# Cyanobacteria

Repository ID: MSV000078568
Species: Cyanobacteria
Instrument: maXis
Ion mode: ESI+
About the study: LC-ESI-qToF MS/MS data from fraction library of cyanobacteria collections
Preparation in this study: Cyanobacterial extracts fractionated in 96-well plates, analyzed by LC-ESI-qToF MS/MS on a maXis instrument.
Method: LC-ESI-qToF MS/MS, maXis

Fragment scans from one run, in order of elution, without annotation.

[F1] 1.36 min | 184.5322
# VERY STRONG (above 50% of base peak)
144.987
# STRONG (20-50%)
105.981
# MEDIUM (5-20%)
115.985; 122.914; 123.161; 123.995; 127.077; 128.951; 134.028; 134.919; 141.906; 141.959; 143.935; 143.993; 145.988; 146.985; 151.945; 154.991

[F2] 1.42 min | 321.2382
# VERY STRONG (above 50% of base peak)
162.974
# STRONG (20-50%)
240.990
# MEDIUM (5-20%)
139.982; 159.122; 164.967; 173.996; 180.980; 188.122; 238.179; 242.982; 243.082; 244.096; 257.907; 261.924; 262.907; 278.187; 319.227; 321.234

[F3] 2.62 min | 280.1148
# VERY STRONG (above 50% of base peak)
280.116
# STRONG (20-50%)
149.023; 224.144
# MEDIUM (5-20%)
97.992; 109.102; 123.080; 157.108; 180.065; 197.086; 219.097; 225.092; 237.108; 245.078; 252.136; 254.153; 264.137; 265.064; 265.148

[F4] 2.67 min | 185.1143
# VERY STRONG (above 50% of base peak)
185.116
# STRONG (20-50%)
141.958
# MEDIUM (5-20%)
97.973; 100.079; 109.102; 123.119; 125.102; 133.106; 134.976; 138.017; 141.103; 144.990; 145.926; 146.971; 161.105; 164.033; 165.044; 166.999

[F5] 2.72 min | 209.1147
# VERY STRONG (above 50% of base peak)
209.115
# MEDIUM (5-20%)
105.069; 138.056; 161.097; 166.047; 191.105
# WEAK (below 5%)
125.985; 136.033; 145.099; 151.081; 157.063; 167.070; 179.057; 182.124; 201.089; 206.101; 207.100; 207.138

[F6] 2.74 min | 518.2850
# VERY STRONG (above 50% of base peak)
518.286
# MEDIUM (5-20%)
163.060; 245.131; 280.116; 311.138; 323.177; 368.208; 415.187; 444.254; 484.280; 486.254; 486.298; 500.278; 502.288; 516.269
# WEAK (below 5%)
242.104; 251.120; 369.179

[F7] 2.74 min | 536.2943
# VERY STRONG (above 50% of base peak)
280.116; 534.276
# STRONG (20-50%)
281.119; 484.273; 502.284; 517.281; 536.293
# MEDIUM (5-20%)
232.105; 281.080; 328.185; 357.148; 485.289; 487.258; 488.256; 498.258; 503.296; 516.299; 518.286

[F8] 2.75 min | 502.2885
# VERY STRONG (above 50% of base peak)
502.289
# MEDIUM (5-20%)
193.082; 207.071; 214.087; 239.111; 296.160; 298.143; 321.149; 356.191; 374.208; 389.215; 391.215; 468.292; 470.299; 484.277; 486.295; 500.189; 500.273

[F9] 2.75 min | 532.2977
# VERY STRONG (above 50% of base peak)
280.115; 516.270; 530.327; 532.297
# STRONG (20-50%)
114.091; 162.058; 205.091; 217.059; 255.113; 286.127; 291.122; 315.150; 387.186; 421.195; 490.285; 502.296; 518.287; 529.346

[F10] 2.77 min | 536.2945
# VERY STRONG (above 50% of base peak)
280.116; 534.279; 536.293
# STRONG (20-50%)
281.120; 423.215; 502.289; 518.289
# MEDIUM (5-20%)
217.058; 253.106; 353.191; 461.287; 488.284; 500.302; 503.287; 504.269; 516.283; 517.267; 533.264

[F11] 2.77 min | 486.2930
# VERY STRONG (above 50% of base peak)
486.295
# MEDIUM (5-20%)
201.072; 215.085; 219.103; 239.098; 297.162; 312.150; 314.170; 353.181; 375.193; 383.195; 383.235; 428.213; 458.274; 460.279; 468.285; 484.275; 484.317

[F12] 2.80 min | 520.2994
# VERY STRONG (above 50% of base peak)
486.293; 518.285; 520.299
# STRONG (20-50%)
487.300; 500.272
# MEDIUM (5-20%)
173.130; 190.051; 200.073; 216.067; 237.088; 252.104; 355.196; 359.158; 405.198; 407.215; 490.242; 502.291; 517.305

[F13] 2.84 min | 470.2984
# VERY STRONG (above 50% of base peak)
470.300
# STRONG (20-50%)
468.287
# MEDIUM (5-20%)
230.119; 240.103; 256.150; 286.086; 286.147; 293.178; 298.178; 339.212; 357.215; 358.220; 365.215; 390.250; 421.272; 436.256; 454.265; 468.320

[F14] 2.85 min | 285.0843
# VERY STRONG (above 50% of base peak)
285.085
# STRONG (20-50%)
205.131; 266.190
# MEDIUM (5-20%)
93.055; 119.081; 136.038; 146.105; 159.112; 161.132; 173.134; 175.111; 209.114; 223.094; 243.112; 267.163; 267.194; 282.145; 283.153

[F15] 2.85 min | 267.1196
# VERY STRONG (above 50% of base peak)
267.119
# STRONG (20-50%)
249.114; 265.140
# MEDIUM (5-20%)
118.922; 126.094; 143.089; 150.053; 151.057; 160.117; 193.076; 198.078; 216.076; 226.067; 229.050; 231.142; 235.132; 239.052; 265.105

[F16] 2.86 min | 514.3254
# VERY STRONG (above 50% of base peak)
514.326
# MEDIUM (5-20%)
200.102; 215.083; 255.111; 277.112; 281.124; 283.142; 295.145; 307.179; 342.208; 353.180; 383.197; 384.200; 415.219; 468.285; 469.289; 490.253; 500.278

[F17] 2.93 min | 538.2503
# VERY STRONG (above 50% of base peak)
536.238; 538.257
# STRONG (20-50%)
296.186; 329.112; 423.179; 506.224; 508.235
# MEDIUM (5-20%)
261.077; 281.091; 300.058; 347.179; 406.172; 421.168; 422.164; 464.215; 483.278; 498.487; 502.272

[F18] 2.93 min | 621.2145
# VERY STRONG (above 50% of base peak)
315.094; 329.110
# STRONG (20-50%)
296.183; 330.115
# MEDIUM (5-20%)
186.051; 224.143; 294.129; 311.162; 313.126; 316.100; 317.170; 321.107; 329.174; 331.101; 361.168; 446.662; 545.246; 619.217

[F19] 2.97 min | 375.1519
# VERY STRONG (above 50% of base peak)
296.182
# STRONG (20-50%)
297.185; 375.153
# MEDIUM (5-20%)
109.101; 131.078; 161.094; 163.076; 261.147; 329.114; 343.183; 358.199; 373.201
# WEAK (below 5%)
136.096; 137.053; 165.092; 203.103; 269.198; 360.185

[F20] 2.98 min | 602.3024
# VERY STRONG (above 50% of base peak)
296.183
# STRONG (20-50%)
297.186
# MEDIUM (5-20%)
329.110
# WEAK (below 5%)
268.148; 293.177; 294.133; 298.192; 327.152; 328.163; 329.174; 330.111; 330.176; 600.353

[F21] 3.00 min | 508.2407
# VERY STRONG (above 50% of base peak)
508.243
# MEDIUM (5-20%)
166.045; 217.111; 256.112; 267.095; 295.105; 296.178; 297.194; 375.146; 391.190; 393.164; 406.688; 476.223; 477.218; 478.230; 490.232; 506.260; 506.308

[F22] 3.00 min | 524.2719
# VERY STRONG (above 50% of base peak)
524.272
# STRONG (20-50%)
409.196; 492.245
# MEDIUM (5-20%)
225.065; 251.121; 296.182; 311.131; 322.127; 329.116; 347.131; 348.164; 366.180; 379.055; 391.204; 394.174; 396.184; 493.252; 522.259

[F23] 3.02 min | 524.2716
# VERY STRONG (above 50% of base peak)
524.272
# STRONG (20-50%)
492.246
# MEDIUM (5-20%)
194.081; 253.141; 256.107; 299.134; 329.108; 394.174; 397.180; 408.187; 409.196; 436.225; 474.238; 493.248; 521.292; 522.193; 522.261
# WEAK (below 5%)
418.211

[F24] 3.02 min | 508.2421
# VERY STRONG (above 50% of base peak)
508.244
# STRONG (20-50%)
476.212; 506.269
# MEDIUM (5-20%)
185.071; 194.080; 198.075; 307.127; 319.161; 334.086; 355.119; 393.164; 394.170; 400.687; 407.180; 430.251; 460.245; 477.213; 484.262

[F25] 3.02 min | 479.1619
# VERY STRONG (above 50% of base peak)
479.162
# STRONG (20-50%)
194.078; 329.110; 335.109
# MEDIUM (5-20%)
164.036; 201.071; 261.085; 301.049; 323.173; 326.102; 326.281; 363.086; 365.204; 434.194; 458.119; 462.242; 476.131; 477.283

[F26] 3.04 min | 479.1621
# VERY STRONG (above 50% of base peak)
479.164
# STRONG (20-50%)
194.081; 261.090; 326.100; 335.107; 464.151; 477.291
# MEDIUM (5-20%)
121.068; 150.056; 163.109; 181.102; 329.110; 329.178; 419.238; 458.125; 460.240; 477.228; 477.260

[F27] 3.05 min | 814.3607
# VERY STRONG (above 50% of base peak)
508.241
# STRONG (20-50%)
509.246
# MEDIUM (5-20%)
329.111; 393.167; 476.215; 477.217; 506.270
# WEAK (below 5%)
315.228; 329.170; 332.128; 394.174; 409.159; 432.195; 461.249; 490.231; 491.231; 505.205; 510.250

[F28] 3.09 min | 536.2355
# VERY STRONG (above 50% of base peak)
536.236
# STRONG (20-50%)
504.212
# MEDIUM (5-20%)
378.099; 393.164; 421.162; 505.213; 534.284
# WEAK (below 5%)
131.085; 248.068; 252.080; 281.089; 282.101; 325.103; 341.143; 422.163; 500.269; 506.221; 533.268

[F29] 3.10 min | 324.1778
# VERY STRONG (above 50% of base peak)
324.179
# MEDIUM (5-20%)
105.073; 129.072; 146.066; 159.120; 189.114; 192.095; 221.127; 244.092; 247.129; 256.126; 263.162; 264.158; 265.104; 279.107; 291.114; 307.132; 322.157

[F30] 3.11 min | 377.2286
# VERY STRONG (above 50% of base peak)
375.153; 377.231
# STRONG (20-50%)
109.100; 345.203; 375.214
# MEDIUM (5-20%)
107.088; 159.079; 177.089; 191.107; 205.087; 215.104; 262.107; 341.205; 342.173; 343.182; 357.209; 358.208; 360.231
